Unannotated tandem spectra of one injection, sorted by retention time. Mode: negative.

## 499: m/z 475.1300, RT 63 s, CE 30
mz,intensity
115.0037,17
133.0142,100

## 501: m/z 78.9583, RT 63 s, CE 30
mz,intensity
78.9184,4
78.9585,100

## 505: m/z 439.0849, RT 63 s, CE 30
mz,intensity
78.9585,11
96.9599,38
96.9693,100

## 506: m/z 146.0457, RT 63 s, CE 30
mz,intensity
74.0241,4
102.0556,100
128.0353,59
146.0462,49

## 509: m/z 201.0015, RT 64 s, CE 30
mz,intensity
115.0037,23
133.0142,100

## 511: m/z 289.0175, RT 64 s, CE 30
mz,intensity
115.0037,13
133.0142,100

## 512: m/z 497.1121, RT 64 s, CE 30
mz,intensity
133.0142,14
136.9858,27
154.9962,100

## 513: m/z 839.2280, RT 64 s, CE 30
mz,intensity
133.0142,14
136.9858,11
154.9962,100
497.1123,5

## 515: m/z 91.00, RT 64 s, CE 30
mz,intensity
61.9333,52
65.0138,100
70.8552,64
83.2811,53

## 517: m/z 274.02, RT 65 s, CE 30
mz,intensity
71.0131,5
96.9694,5
115.0037,46
128.0356,5
158.0145,45
159.0103,100

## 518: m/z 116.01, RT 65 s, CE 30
mz,intensity
71.0132,100
72.0166,10
73.0287,6
87.0083,10

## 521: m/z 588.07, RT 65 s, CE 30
mz,intensity
78.9584,86
96.9693,35
134.0476,16
158.9249,20
176.9363,7
211.0018,6
241.0128,44
245.0446,7
272.9571,24
320.9784,22
328.0453,18
346.0553,100
347.0593,5
408.0122,48
426.0209,15
588.0748,6

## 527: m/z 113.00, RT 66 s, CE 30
mz,intensity
68.9950,100
85.0291,5
112.9991,8

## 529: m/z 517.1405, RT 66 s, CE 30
mz,intensity
71.0132,5
115.0037,27
133.0141,4
175.0251,100

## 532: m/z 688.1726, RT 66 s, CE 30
mz,intensity
78.9585,43
96.9692,14
211.0012,7
302.0045,4
346.0557,100
347.0567,5

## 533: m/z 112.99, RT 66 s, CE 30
mz,intensity
68.9950,100

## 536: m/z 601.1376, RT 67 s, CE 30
mz,intensity
78.9584,14
96.9694,100
138.9802,6
168.9903,7
199.0017,12
259.0225,49

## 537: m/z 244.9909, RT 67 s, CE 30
mz,intensity
115.0037,16
133.0142,100
136.9857,29
154.9961,63

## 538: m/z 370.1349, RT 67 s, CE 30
mz,intensity
115.0035,16
133.0141,100

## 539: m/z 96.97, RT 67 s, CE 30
mz,intensity
78.9585,100
96.9694,19

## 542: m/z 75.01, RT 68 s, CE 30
mz,intensity
72.9924,5
75.0082,100

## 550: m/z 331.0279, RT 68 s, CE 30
mz,intensity
71.0132,6
115.0037,29
133.0143,15
154.9961,4
175.0251,100

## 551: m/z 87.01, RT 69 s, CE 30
mz,intensity
59.0130,5
59.9844,1
72.9921,2
87.0082,100

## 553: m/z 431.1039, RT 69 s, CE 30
mz,intensity
60.9924,8
88.9877,100

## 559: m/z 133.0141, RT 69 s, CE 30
mz,intensity
71.0133,45
72.9926,9
89.0240,8
115.0037,100
133.0142,40

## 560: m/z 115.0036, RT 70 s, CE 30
mz,intensity
71.0132,100
87.0085,10
115.0036,12

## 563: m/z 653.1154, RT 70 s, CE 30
mz,intensity
133.0142,100
310.9995,18

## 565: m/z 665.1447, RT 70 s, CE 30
mz,intensity
78.9585,43
96.9694,30
211.0007,16
280.0228,8
322.0454,12
323.0288,100
324.0312,5

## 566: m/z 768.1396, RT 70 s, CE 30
mz,intensity
78.9585,25
134.0473,52
158.9254,47
272.9572,6
312.9493,7
323.0294,4
328.0455,42
408.0127,23
424.9789,8
426.0212,100
427.0237,6

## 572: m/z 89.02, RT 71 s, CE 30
mz,intensity
59.0130,13
60.9923,100

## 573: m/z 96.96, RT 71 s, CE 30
mz,intensity
78.9585,100
96.9598,96

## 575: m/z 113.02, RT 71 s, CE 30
mz,intensity
68.9950,100

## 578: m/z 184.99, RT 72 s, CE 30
mz,intensity
78.9585,52
96.9694,100

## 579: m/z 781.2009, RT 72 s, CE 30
mz,intensity
78.9584,8
96.9600,17
96.9694,100

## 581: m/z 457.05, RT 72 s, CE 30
mz,intensity
78.9585,55
96.9694,44
111.0201,5
112.9855,30
113.9891,7
133.0141,6
138.9798,5
150.9805,5
211.0011,18
280.0230,10
322.0450,5
323.0285,100
324.0332,6

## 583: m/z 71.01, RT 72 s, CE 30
mz,intensity
59.3331,3
64.0201,3
71.0132,100

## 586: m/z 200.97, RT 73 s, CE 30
mz,intensity
88.9875,8
110.9698,16
115.0037,22
133.0142,100

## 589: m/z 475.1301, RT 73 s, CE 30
mz,intensity
115.0037,17
133.0142,100

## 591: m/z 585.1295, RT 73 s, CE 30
mz,intensity
115.0037,6
175.0251,100

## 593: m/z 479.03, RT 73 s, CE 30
mz,intensity
78.9584,71
96.9694,55
115.0038,20
133.0141,100
135.0191,9
138.9804,7
150.9799,7
211.0012,22
280.0232,12
302.0048,23
323.0282,94
345.0117,7
346.0576,23

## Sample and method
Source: Zea mays
MS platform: Thermo Q Exactive Orbitrap
This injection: material: Maize kernel; time: 16 days after pollination; method: negative mode; treatment: control temperature (normal day / normal night); chromatography: Reversed phase; ACE Excel 2 C18-PFP (100 x 2.1mm, 2um)
Project: 2014 Biotron Experiment Metabolites
Repository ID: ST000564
